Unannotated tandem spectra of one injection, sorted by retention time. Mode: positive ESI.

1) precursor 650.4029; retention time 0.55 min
119.0863/5 | 135.0825/1 | 203.1431/2 | 219.1748/60 | 281.1344/1 | 387.1856/1 | 415.2111/27 | 432.2364/11 | 437.1903/3 | 453.1721/1 | 454.1703/2 | 650.4058/100

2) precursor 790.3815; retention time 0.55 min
105.0707/5 | 121.0631/3 | 267.1240/7 | 281.0974/3 | 369.1680/4 | 387.1807/100 | 404.2079/49 | 415.2114/4 | 432.2381/4 | 437.1949/4 | 453.1631/9 | 454.1681/7 | 790.3787/25

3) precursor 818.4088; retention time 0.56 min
119.0861/11 | 135.0810/3 | 281.1385/6 | 387.1812/27 | 404.2080/16 | 415.2127/100 | 432.2394/48 | 818.4133/25

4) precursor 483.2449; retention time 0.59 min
69.0467/31 | 119.0860/13 | 135.0803/3 | 147.0638/1 | 281.1366/2 | 397.1989/1 | 402.3376/1 | 412.3223/1 | 415.2147/29 | 422.2285/1 | 423.2339/3 | 429.3372/1 | 430.3178/2 | 434.1571/1 | 447.3558/1 | 448.1552/1 | 448.3476/3 | 465.3582/3 | 466.1901/3 | 466.3304/2 | 466.3588/1 | 483.2491/100

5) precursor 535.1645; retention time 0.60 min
437.1952/4 | 453.1679/100 | 535.1664/18

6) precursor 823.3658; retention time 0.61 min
409.1643/18 | 437.1940/100 | 453.1683/3 | 823.3703/29

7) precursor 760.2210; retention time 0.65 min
119.0865/3 | 302.0284/5 | 344.2862/3 | 345.2865/3 | 346.0207/100 | 346.3084/4 | 415.2101/18 | 432.2373/7 | 437.1898/3 | 438.1972/4 | 453.1703/3 | 454.1669/3 | 760.2219/49

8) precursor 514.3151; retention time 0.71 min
55.0561/1 | 83.0871/2 | 100.1134/28 | 119.0865/12 | 135.0806/2 | 281.1381/3 | 295.1154/1 | 415.2118/24 | 454.1616/2 | 514.3167/100

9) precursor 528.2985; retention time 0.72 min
100.1128/9 | 114.0983/11 | 119.0867/32 | 133.0880/12 | 135.0829/11 | 206.0218/12 | 239.1445/10 | 248.0302/8 | 260.0177/15 | 281.1421/12 | 283.1810/8 | 290.0362/13 | 317.2728/13 | 327.2058/31 | 334.0597/13 | 394.0747/25 | 415.2094/100 | 468.1357/84 | 475.3814/17 | 493.3826/36 | 511.3716/11 | 511.3960/26

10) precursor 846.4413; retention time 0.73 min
119.0864/11 | 135.0814/5 | 281.1398/12 | 295.1194/3 | 397.2029/4 | 415.2116/100 | 432.2384/35 | 846.4412/12

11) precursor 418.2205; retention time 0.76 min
107.0852/2 | 108.0916/2 | 117.0691/1 | 119.0859/48 | 120.0892/45 | 121.0924/13 | 122.0993/2 | 133.0652/7 | 135.0797/7 | 136.0836/7 | 137.0885/2 | 138.0895/1 | 237.1595/1 | 249.1096/5 | 267.1229/5 | 282.1424/2 | 283.1368/2 | 284.1434/4 | 297.1270/2 | 400.2169/2 | 401.1632/2 | 418.2213/100

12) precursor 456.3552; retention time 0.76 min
88.1137/100 | 89.0608/5 | 133.0879/7 | 241.1568/5 | 277.2192/5 | 279.2328/6 | 305.2493/5 | 321.2329/4 | 327.2020/17 | 375.3242/16 | 385.3090/15 | 403.3194/30 | 421.3324/41 | 439.3301/58 | 454.7190/9 | 456.3572/74

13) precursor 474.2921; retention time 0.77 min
59.0633/86 | 60.0668/8 | 60.0834/12 | 88.1136/36 | 107.0864/3 | 119.0854/80 | 133.0654/4 | 135.0805/14 | 189.0774/3 | 263.1326/3 | 281.1408/9 | 295.1157/4 | 397.2000/4 | 415.2115/100 | 429.2328/3 | 457.2250/45 | 457.3573/4 | 472.7805/5

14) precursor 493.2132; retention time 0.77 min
97.0812/3 | 165.0307/3 | 175.0169/4 | 231.0808/4 | 275.0667/3 | 313.1217/2 | 321.0238/3 | 331.1326/31 | 364.1754/4 | 369.1859/2 | 377.0893/20 | 387.1899/23 | 395.1016/31 | 420.2413/4 | 433.1558/24 | 437.1405/5 | 451.1648/98 | 457.3298/5 | 475.3421/5 | 476.3075/2 | 493.2138/100

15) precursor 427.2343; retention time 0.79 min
59.0631/22 | 88.1216/1 | 95.0887/1 | 119.0856/1 | 136.1120/1 | 224.1668/1 | 284.1837/2 | 307.0850/1 | 309.2369/2 | 340.1957/1 | 340.2178/1 | 374.3087/1 | 391.2850/1 | 409.3427/4 | 410.3223/7 | 427.2369/100

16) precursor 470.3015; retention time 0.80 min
74.0985/6 | 88.1150/8 | 89.0616/9 | 101.1082/3 | 102.1284/51 | 133.0861/14 | 177.1154/11 | 215.2018/3 | 259.2299/4 | 281.2143/3 | 309.1909/6 | 327.2025/28 | 399.3254/12 | 417.3018/6 | 417.3392/15 | 435.2989/4 | 435.3320/11 | 435.3614/10 | 453.1423/3 | 453.2204/4 | 453.3422/66 | 470.2952/100

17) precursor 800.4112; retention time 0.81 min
119.0855/10 | 135.0794/3 | 281.1371/5 | 313.1199/11 | 369.1828/55 | 386.2076/33 | 397.2003/3 | 415.2113/100 | 432.2373/30 | 800.4115/27

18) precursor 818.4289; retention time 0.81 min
119.0860/6 | 133.0664/2 | 251.1279/5 | 252.1337/3 | 281.1375/3 | 331.1290/9 | 385.2028/3 | 386.2091/3 | 387.1922/100 | 397.1966/2 | 403.2310/4 | 404.2190/33 | 415.2113/52 | 416.2134/9 | 417.2176/6 | 432.2389/13 | 433.2412/4 | 801.4125/3 | 818.4244/41

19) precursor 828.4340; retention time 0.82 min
119.0859/14 | 247.1320/2 | 263.1279/23 | 397.2016/92 | 414.2279/100 | 415.2123/22 | 432.2376/10 | 438.1967/2 | 828.4232/36

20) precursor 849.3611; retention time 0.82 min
119.0859/3 | 415.2116/11 | 416.2133/22 | 417.2173/23 | 418.2207/10 | 432.2352/3 | 433.2412/7 | 434.2428/7 | 435.1617/100 | 435.2447/4 | 437.1934/34 | 453.1662/9

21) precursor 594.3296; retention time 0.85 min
88.1135/11 | 102.1289/1 | 451.1664/2 | 538.2679/11 | 594.3320/100

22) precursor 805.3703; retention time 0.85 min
391.1758/13 | 421.2071/2 | 437.1936/100 | 805.3693/33

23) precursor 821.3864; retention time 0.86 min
407.1831/69 | 437.1936/100 | 453.1670/19 | 821.3870/41

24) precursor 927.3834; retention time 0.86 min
421.2168/3 | 423.1531/3 | 435.1448/2 | 435.1610/3 | 437.1954/13 | 453.1658/18 | 457.1741/13 | 473.1444/12 | 495.2122/3 | 511.2208/4 | 513.1210/9 | 513.1799/100 | 513.3096/5 | 513.3552/21 | 515.1918/3 | 515.3100/3 | 529.2077/18 | 529.2838/2 | 531.1735/7 | 867.3570/40 | 927.3895/84

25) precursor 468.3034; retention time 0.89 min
86.0979/1 | 100.1135/2 | 104.1082/4 | 124.9985/2 | 166.0599/1 | 184.0740/41 | 239.1514/2 | 283.1771/2 | 331.1354/3 | 387.1945/2 | 387.3248/2 | 395.1041/5 | 397.3099/1 | 414.3420/1 | 415.3236/3 | 427.1347/2 | 432.3496/1 | 433.3352/5 | 450.2993/6 | 451.1654/13 | 451.3487/4 | 468.3094/100

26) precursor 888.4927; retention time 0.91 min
119.0861/17 | 161.1310/3 | 261.1142/30 | 263.1273/28 | 305.1740/3 | 319.1581/2 | 323.1878/3 | 397.1993/13 | 415.2122/24 | 432.2381/14 | 437.1913/3 | 439.2470/88 | 456.2708/8 | 457.2595/19 | 473.2653/7 | 474.2831/100 | 492.3065/4 | 888.4880/62

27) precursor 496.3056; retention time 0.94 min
83.0885/2 | 100.1133/16 | 119.0859/3 | 133.0692/1 | 177.1180/1 | 184.0748/1 | 197.1891/1 | 263.1275/5 | 283.1706/1 | 397.1991/9 | 415.3687/1 | 436.1618/2 | 437.1948/1 | 443.3539/1 | 455.1553/1 | 455.3059/1 | 461.3621/1 | 479.3248/1 | 479.3530/1 | 479.3676/1 | 494.7396/1 | 496.3056/100

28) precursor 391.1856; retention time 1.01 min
71.0887/2 | 121.0291/2 | 149.0231/76 | 167.0343/11 | 173.0994/2 | 241.1203/2 | 279.1562/5 | 327.2102/2 | 391.1842/100

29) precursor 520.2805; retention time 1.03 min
88.1128/6 | 104.1079/2 | 184.0729/13 | 185.0773/4 | 186.0793/3 | 217.0982/6 | 353.2030/2 | 438.1974/5 | 447.1598/3 | 447.1776/4 | 502.3222/4 | 502.3949/2 | 503.2323/100 | 503.2890/2

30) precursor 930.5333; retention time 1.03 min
119.0878/14 | 177.1274/2 | 261.1166/27 | 263.1266/20 | 305.1747/4 | 319.1478/5 | 397.2001/4 | 397.2188/3 | 415.2115/3 | 438.2142/2 | 439.2484/89 | 456.2826/7 | 457.2324/3 | 457.2532/2 | 474.2843/56 | 515.3100/6 | 515.3768/5 | 516.3087/40 | 516.3760/3 | 564.3081/8 | 930.5327/100

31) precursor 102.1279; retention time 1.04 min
58.0680/2 | 60.0477/46 | 60.0841/28 | 74.0976/1 | 102.1296/100

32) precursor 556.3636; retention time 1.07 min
100.1134/5 | 119.0865/7 | 161.1356/2 | 261.1126/7 | 263.1272/6 | 305.1777/2 | 347.2963/1 | 371.2235/5 | 439.2472/6 | 457.2551/3 | 457.2955/2 | 467.3880/2 | 469.3004/2 | 483.1780/2 | 485.4005/2 | 496.1985/2 | 497.2100/3 | 503.4075/7 | 521.4202/18 | 538.3515/2 | 539.4177/6 | 556.3613/100

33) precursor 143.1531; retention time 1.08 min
59.0634/11 | 60.0482/2 | 60.0855/1 | 84.0825/6 | 101.1089/11 | 102.0906/2 | 143.1553/100

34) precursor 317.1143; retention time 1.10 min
69.0687/2 | 83.0880/3 | 95.0877/5 | 98.1058/2 | 124.1244/5 | 137.1007/2 | 141.1309/2 | 142.1278/6 | 155.1453/2 | 156.1453/8 | 168.1501/4 | 176.1575/2 | 196.9534/3 | 236.2414/3 | 246.2204/3 | 246.2343/4 | 254.2502/8 | 256.9626/10 | 264.2397/19 | 282.2505/83 | 300.2597/42 | 317.1158/100

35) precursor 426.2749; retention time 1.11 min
85.0303/5 | 88.1139/53 | 100.1150/4 | 102.1292/3 | 119.0876/2 | 133.0643/5 | 151.0776/3 | 159.1180/3 | 160.1221/2 | 173.1372/2 | 187.1138/7 | 188.1164/5 | 234.1255/3 | 327.2902/2 | 355.2628/5 | 373.3116/3 | 381.2054/2 | 391.2722/4 | 409.1918/4 | 409.2389/3 | 409.3003/6 | 426.2770/100

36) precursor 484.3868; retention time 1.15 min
88.0764/6 | 88.1136/54 | 133.0852/7 | 184.0720/6 | 186.0807/4 | 221.1464/6 | 279.2324/5 | 291.2259/6 | 327.2032/8 | 389.3344/6 | 389.3456/6 | 395.3271/5 | 397.1987/5 | 403.3582/26 | 407.3480/7 | 413.3411/30 | 421.3683/17 | 431.3526/47 | 449.3616/54 | 466.3181/6 | 467.3687/100 | 484.3849/98

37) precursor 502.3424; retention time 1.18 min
59.0632/13 | 88.0802/6 | 88.1135/67 | 119.0876/8 | 133.0639/4 | 159.1141/4 | 169.1198/6 | 205.1437/5 | 249.1120/9 | 263.2339/4 | 281.2473/5 | 309.1722/5 | 330.2784/4 | 361.2718/100 | 403.3550/3 | 415.2239/3 | 449.3563/7 | 467.3634/8 | 484.2950/7 | 485.2591/5 | 485.3908/16 | 493.8308/5

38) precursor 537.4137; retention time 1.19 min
123.0922/12 | 278.2131/6 | 305.2491/7 | 338.0185/9 | 389.3398/19 | 389.3500/11 | 390.3478/7 | 406.2964/6 | 406.3253/4 | 450.1661/8 | 466.3731/5 | 477.3000/8 | 483.3699/14 | 484.3958/9 | 501.3843/14 | 501.4037/5 | 502.3967/47 | 519.4014/51 | 520.2401/32 | 520.3785/5 | 520.4130/32 | 537.4135/100

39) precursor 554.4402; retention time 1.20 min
211.2058/8 | 279.2320/5 | 295.2262/5 | 363.2925/6 | 379.2747/7 | 389.3372/13 | 403.3634/7 | 409.2993/10 | 413.2698/28 | 465.3757/14 | 481.1834/5 | 483.2492/12 | 483.3766/5 | 495.3303/6 | 496.3313/16 | 501.3948/48 | 507.2449/22 | 519.4018/100 | 537.4177/83 | 542.3172/41 | 543.3170/8 | 554.4321/54

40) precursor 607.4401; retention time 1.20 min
104.1079/2 | 184.0727/14 | 502.3303/5 | 520.3409/100 | 607.4446/5

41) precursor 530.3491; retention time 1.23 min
88.0779/2 | 88.1132/36 | 109.1040/2 | 179.1447/2 | 197.1543/4 | 203.1866/2 | 245.2277/4 | 263.2405/8 | 281.2495/33 | 299.2606/12 | 317.2709/22 | 389.2755/10 | 431.3963/2 | 441.3750/2 | 459.3728/3 | 470.1516/3 | 471.2343/2 | 477.3929/5 | 495.4047/9 | 513.4102/6 | 513.4273/3 | 530.3419/100

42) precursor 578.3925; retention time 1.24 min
184.0736/14 | 502.3290/6 | 520.3400/100 | 578.3939/14

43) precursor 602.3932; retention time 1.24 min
104.1081/2 | 184.0728/11 | 526.3322/7 | 544.3397/100 | 602.3961/12

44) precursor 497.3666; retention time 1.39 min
86.0971/3 | 125.0002/4 | 184.0744/100 | 185.0773/33 | 479.3348/9

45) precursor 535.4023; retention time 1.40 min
162.9559/4 | 251.0433/1 | 255.1593/1 | 283.1847/2 | 314.2806/1 | 339.2505/27 | 419.2367/1 | 464.3531/1 | 475.1687/2 | 475.2035/1 | 475.2272/3 | 476.2284/24 | 494.1115/1 | 499.3639/1 | 500.3851/2 | 517.3959/2 | 518.3984/2 | 533.5788/1 | 535.3959/100

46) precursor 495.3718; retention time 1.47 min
124.9931/8 | 125.0089/3 | 131.0843/8 | 184.0742/64 | 185.0730/30 | 199.1310/3 | 229.0052/7 | 247.2102/4 | 267.1591/40 | 347.2922/4 | 353.2726/13 | 423.3616/14 | 431.3907/38 | 441.3781/39 | 442.3579/10 | 454.1477/54 | 459.3480/15 | 459.3757/22 | 477.3880/22 | 477.4061/20 | 478.3328/100

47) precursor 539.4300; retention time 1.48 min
163.1476/3 | 223.1687/3 | 279.2365/2 | 343.2637/6 | 349.3165/3 | 359.2867/4 | 371.3118/4 | 375.3727/5 | 379.2867/7 | 391.3553/18 | 425.3169/3 | 439.3915/3 | 444.3907/2 | 467.3860/13 | 468.3782/6 | 485.3947/5 | 486.4063/7 | 503.4072/34 | 504.4165/23 | 521.4178/100 | 522.4298/19 | 539.4376/48

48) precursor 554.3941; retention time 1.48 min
104.1076/3 | 184.0733/18 | 478.3286/7 | 496.3390/100 | 554.3925/13

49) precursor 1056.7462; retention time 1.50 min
459.2487/7 | 518.3209/100 | 1013.6586/3 | 1014.6684/2 | 1056.7451/53

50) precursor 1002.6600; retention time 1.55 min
459.2475/2 | 478.3293/1 | 496.3385/17 | 518.3198/11 | 534.2966/3 | 991.6718/57 | 992.6746/8 | 1002.6577/100

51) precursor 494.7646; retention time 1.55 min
88.1120/13 | 124.9946/4 | 183.0440/7 | 229.0079/47 | 380.1122/7 | 435.1452/100 | 436.1747/46 | 477.2001/22 | 478.2339/97

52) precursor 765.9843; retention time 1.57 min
459.2491/24 | 518.3212/100 | 519.3270/5 | 765.9896/21

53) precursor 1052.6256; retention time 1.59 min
104.1077/14 | 459.2427/14 | 496.3425/85 | 497.3387/7 | 518.3207/100 | 519.3286/17 | 534.2943/21 | 599.4418/11 | 991.6877/12 | 992.6940/5 | 993.6559/9 | 993.6869/8 | 994.6669/21 | 994.6976/26 | 1013.6138/8 | 1013.6550/25 | 1014.6720/6 | 1021.6407/41 | 1022.1310/12 | 1022.1706/6 | 1022.6573/8 | 1041.6669/6

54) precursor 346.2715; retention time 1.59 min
80.9722/2 | 98.9845/18 | 121.1003/2 | 147.1247/2 | 153.0891/2 | 174.9951/13 | 176.9870/6 | 214.0561/4 | 240.0305/3 | 250.9988/6 | 252.9979/15 | 258.0438/5 | 284.0182/4 | 284.0300/4 | 302.0283/4 | 302.0418/2 | 328.2162/2 | 329.0063/37 | 329.0836/6 | 329.2180/4 | 329.2398/2 | 346.2741/100

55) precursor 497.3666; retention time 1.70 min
86.0976/4 | 104.1081/23 | 105.1110/8 | 125.0004/6 | 184.0737/100 | 185.0763/33 | 314.2762/6 | 420.2620/3 | 479.3329/52 | 495.7592/3

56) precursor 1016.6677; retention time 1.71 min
104.1079/2 | 485.2676/7 | 496.3345/3 | 496.3515/4 | 518.3215/5 | 519.3127/3 | 520.3257/3 | 522.3561/25 | 523.3682/4 | 532.3318/6 | 544.3393/100 | 545.3458/14 | 546.3344/8 | 547.3466/3 | 548.3063/3 | 568.3511/2 | 570.3611/3

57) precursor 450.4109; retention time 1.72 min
59.0621/2 | 88.1129/65 | 245.0022/3 | 283.1626/2 | 367.1986/3 | 377.0942/2 | 415.3255/10 | 432.3602/2 | 433.1516/42 | 433.2453/3 | 433.3393/8 | 450.4152/100

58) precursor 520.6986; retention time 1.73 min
86.1002/7 | 104.1066/14 | 124.9977/7 | 166.0667/7 | 184.0731/100 | 249.1085/11 | 321.0356/6 | 384.3122/9 | 457.1998/19 | 459.2277/10 | 460.2574/15 | 461.1974/8 | 461.2529/40 | 485.2577/16 | 496.3294/14 | 502.3252/38 | 502.3937/37 | 503.2485/27 | 503.3142/8 | 503.4207/10 | 504.2413/15 | 518.3180/23

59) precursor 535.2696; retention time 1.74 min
59.0636/15 | 104.1084/1 | 184.0694/1 | 221.1503/1 | 229.0003/1 | 255.1564/1 | 327.2828/1 | 339.2519/1 | 363.1812/1 | 414.9522/1 | 435.1602/1 | 435.1747/1 | 476.2238/2 | 477.2147/1 | 482.3660/1 | 499.3801/1 | 500.3768/1 | 505.7914/2 | 517.3861/2 | 518.2649/3 | 518.3995/2 | 535.2672/100

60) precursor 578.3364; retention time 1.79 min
88.1136/26 | 102.1279/1 | 123.1223/1 | 147.1184/1 | 148.1221/1 | 165.1306/1 | 229.0009/2 | 298.2727/1 | 433.1462/1 | 435.1718/8 | 457.2109/2 | 477.1735/1 | 491.2274/3 | 518.2331/1 | 518.2558/1 | 518.3177/2 | 520.3407/3 | 525.3993/1 | 560.4236/1 | 560.4537/1 | 560.4905/1 | 578.3344/100

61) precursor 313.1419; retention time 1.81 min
91.0542/76 | 121.0302/3 | 149.0230/100 | 183.0997/2 | 205.0870/31 | 220.1231/26 | 235.1468/22 | 239.0722/4 | 278.2260/3 | 295.3060/3 | 296.2202/2 | 313.1444/51

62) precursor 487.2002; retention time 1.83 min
219.0537/12 | 275.1394/1 | 353.1281/7 | 406.3708/1 | 416.3557/1 | 426.2638/1 | 427.2069/1 | 428.2855/2 | 434.3712/1 | 438.2289/1 | 444.2845/1 | 452.3841/1 | 469.4045/1 | 470.3875/2 | 485.6652/1 | 487.2013/100

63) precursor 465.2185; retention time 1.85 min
119.0863/11 | 131.0850/4 | 165.0447/3 | 167.0608/4 | 197.0725/7 | 213.0526/6 | 220.1250/32 | 222.1436/3 | 223.1505/8 | 223.1688/4 | 225.0700/7 | 235.1475/100 | 237.1643/24 | 259.0133/13 | 281.1077/12 | 299.1187/5 | 313.1376/13 | 331.1468/55 | 409.1237/3 | 412.3302/6 | 447.3737/3 | 448.3500/16

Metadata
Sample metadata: run type: pooled QC; method: reversed-phase LC-MS, positive mode, QTOF
Data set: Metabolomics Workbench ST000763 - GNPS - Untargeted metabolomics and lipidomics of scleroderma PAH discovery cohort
